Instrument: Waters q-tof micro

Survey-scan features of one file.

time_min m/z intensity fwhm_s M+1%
0.56 564.359 1.8e3 3 -
0.56 121.040 2.9e3 3 -
0.56 476.305 2.2e3 2 -
0.56 371.228 2.8e3 2 26
0.56 520.333 2.3e3 2 -
0.56 459.276 1.8e3 2 -
0.57 371.226 2.7e3 2 27
0.57 415.254 2.7e3 2 -
0.57 164.128 1.5e3 2 -
0.57 133.086 5.0e3 2 -
0.57 327.202 3.5e3 2 -
0.57 89.060 2.2e3 2 -
0.57 459.284 1.5e3 3 42
0.57 261.131 1.3e3 2 -
0.57 432.284 1.3e3 2 -
0.57 153.139 1.5e4 2 10
0.57 239.149 6.2e3 2 10
0.57 283.176 4.8e3 2 -
0.57 192.175 2.1e3 2 -
0.57 177.112 1.8e3 2 -
0.57 217.106 1.4e3 3 -
0.58 195.122 2.5e3 2 -
0.60 226.181 7.0e3 2 -
0.60 266.174 1.6e3 3 -
0.60 208.170 1.9e3 2 -
0.61 114.092 4.8e4 2 8
0.63 175.149 1.3e3 2 -
0.63 186.222 2.6e5 3 13
0.63 130.159 3.2e3 3 -
0.64 202.217 1.9e3 3 -
0.64 228.196 1.6e3 4 13
0.65 171.150 1.8e4 2 10
0.65 250.178 2.5e3 4 28
0.74 381.252 2.7e3 3 -
0.74 240.232 9.6e3 4 16
0.74 343.296 4.9e3 3 20
0.75 365.278 2.7e3 3 20
0.75 241.234 1.3e3 3 -
0.77 280.137 2.2e3 3 18
0.79 301.285 4.7e3 3 23
0.79 457.277 1.3e3 3 -
0.79 452.323 8.8e3 3 29
0.79 317.197 6.3e3 3 -
0.79 304.301 4.6e3 3 26
0.80 435.296 5.5e3 3 26
0.84 319.286 4.3e3 3 25
0.84 304.304 2.0e3 1 -
0.85 363.311 5.2e3 4 -
0.85 408.365 1.7e3 3 -
0.85 644.489 2.5e3 1 35
0.86 424.364 5.7e3 4 23
0.86 310.237 4.5e3 3 -
0.86 230.248 3.0e3 4 -
0.86 496.422 2.3e3 3 -
0.86 380.337 1.9e3 3 -
0.86 600.469 4.1e3 3 34
0.86 407.340 3.5e3 3 25
0.86 288.254 3.3e3 2 21
0.86 452.392 1.7e3 3 -
0.86 364.316 1.4e3 3 -
0.86 468.390 1.0e4 3 29
0.86 556.442 7.0e3 3 28
0.86 451.367 1.6e3 2 -
0.87 512.416 1.0e4 3 31
0.87 688.520 1.6e3 3 -
0.88 319.283 2.0e3 2 -
0.90 149.024 1.6e4 4 12
0.90 409.283 1.7e3 1 -
0.90 288.252 1.3e3 2 -
0.91 301.141 4.0e3 4 -
0.91 371.327 3.0e3 2 28
0.91 268.264 3.1e3 3 28
0.98 332.332 2.2e3 2 -
0.98 329.315 1.3e3 2 -
0.98 441.188 2.4e3 3 17
0.99 425.216 2.1e3 3 -
1.03 185.117 3.5e3 3 -
1.05 326.379 1.9e4 3 25
1.05 470.251 2.6e3 4 19
1.07 228.196 1.5e3 3 20
1.07 391.341 1.9e3 3 -
1.07 347.319 1.6e3 2 34
1.08 316.286 1.8e3 4 -
1.09 338.268 1.7e3 3 -
1.09 280.096 1.5e3 3 -
1.09 540.448 5.2e3 3 28
1.09 452.394 2.3e3 3 -
1.09 628.500 1.7e3 3 31
1.10 496.421 4.8e3 4 39
1.10 497.432 1.3e3 2 -
1.10 584.474 2.7e3 3 -
1.11 732.550 1.8e3 3 40
1.12 284.332 2.1e4 3 22
1.13 688.521 2.5e3 3 -
1.15 644.495 3.5e3 3 37
1.15 280.098 2.3e3 3 17
1.16 228.232 2.8e3 3 17
1.16 600.468 3.6e3 3 -
1.16 421.347 1.7e3 5 23
1.17 296.296 2.0e3 2 -
1.17 399.357 2.0e3 2 -
1.17 296.293 1.4e3 3 -
1.19 556.442 4.2e3 3 27
1.19 250.086 1.5e3 4 23
1.20 402.358 2.1e4 3 29
1.21 512.416 6.1e3 3 32
1.22 695.390 3.0e3 4 -
1.22 526.430 1.5e3 5 33
1.22 352.322 1.3e3 3 -
1.24 468.388 3.8e3 4 -
1.24 451.360 2.1e3 4 -
1.25 407.337 7.0e3 3 12
1.25 428.373 5.9e3 6 -
1.25 424.361 2.1e3 3 -
1.26 614.480 1.3e3 3 -
1.27 408.341 1.7e3 3 17
1.27 746.563 1.6e3 3 -
1.28 363.311 6.6e3 3 22
1.29 702.536 2.4e3 3 41
1.29 396.249 1.4e3 4 -
1.30 526.434 2.1e3 5 -
1.31 319.284 3.3e3 3 -
1.31 658.509 2.8e3 3 -
1.32 338.341 1.6e3 22 -
1.33 614.483 3.1e3 3 -
1.35 570.456 3.7e3 3 35
1.38 526.431 3.9e3 4 -
1.41 654.388 2.3e3 4 -
1.41 563.419 1.2e6 3 29
1.41 184.074 1.2e5 3 6
1.41 1147.812 3.2e4 2 68
1.41 1125.831 1.4e4 2 65
1.41 602.378 1.1e4 5 43
1.41 563.663 5.3e3 2 -
1.41 1148.314 4.4e3 2 -
1.41 582.894 3.2e3 3 -
1.41 482.404 2.7e3 4 -
1.41 563.801 2.3e3 2 -
1.41 864.100 2.2e3 2 20
1.41 563.633 2.0e3 2 -
1.42 585.400 1.1e5 5 32
1.42 1163.786 3.8e3 3 59
1.42 866.604 3.6e3 3 72
1.42 545.408 2.7e3 4 40
1.42 301.186 2.4e3 2 47
1.42 647.369 1.9e3 3 -
1.42 465.377 1.8e3 3 -
1.42 1150.840 1.5e3 2 -
1.42 897.600 1.4e3 2 50
1.42 582.391 4.0e3 3 -
1.43 653.387 5.8e3 5 -
1.43 588.405 1.3e3 2 40
1.43 604.376 1.3e3 4 -
1.43 601.374 3.2e4 5 -
1.43 104.107 3.8e3 5 -
1.44 421.351 3.2e3 3 32
1.45 669.361 1.5e3 5 -
1.47 377.325 2.4e3 4 -
1.47 338.340 1.8e3 8 -
1.48 370.329 1.7e3 3 -
1.51 672.524 1.5e3 2 -
1.55 427.388 1.6e3 3 -
1.56 584.478 1.8e3 3 -
1.57 256.263 1.7e3 3 -
1.59 430.388 1.0e4 3 -
1.59 540.447 1.7e3 3 43
1.60 363.182 1.6e3 2 -
1.61 362.302 4.0e3 4 -
1.61 95.086 3.5e3 3 -
1.61 209.178 2.7e3 3 -
1.61 121.101 1.8e3 3 -
1.62 175.148 1.8e4 3 -
1.62 408.309 1.7e4 3 25
1.62 424.282 1.6e4 5 27
1.62 431.385 1.4e4 3 30
1.62 266.172 8.6e3 4 -
1.62 163.148 4.9e3 3 14
1.62 210.185 4.9e3 3 -
1.62 422.266 3.1e3 4 -
1.62 149.133 2.7e3 3 19
1.62 107.086 2.2e3 3 16
1.62 228.196 2.6e4 3 16
1.62 193.159 1.2e4 3 15
1.62 211.170 5.3e3 2 15
1.62 430.361 2.5e3 5 -
1.62 220.168 2.2e3 3 -
1.62 208.169 1.9e3 4 -
1.62 192.149 1.9e3 2 -
1.62 181.159 1.8e3 3 -
1.62 444.380 1.8e3 3 27
1.62 131.086 1.7e3 3 11
1.62 793.627 1.6e3 3 59
1.62 81.018 1.5e3 3 -
1.62 109.101 3.8e3 3 -
1.62 133.101 3.3e3 2 15
1.62 191.143 3.2e3 3 -
1.62 220.166 1.7e3 2 -
1.63 250.178 1.4e4 4 17
1.63 221.175 9.8e3 4 -
1.63 173.133 8.6e3 3 17
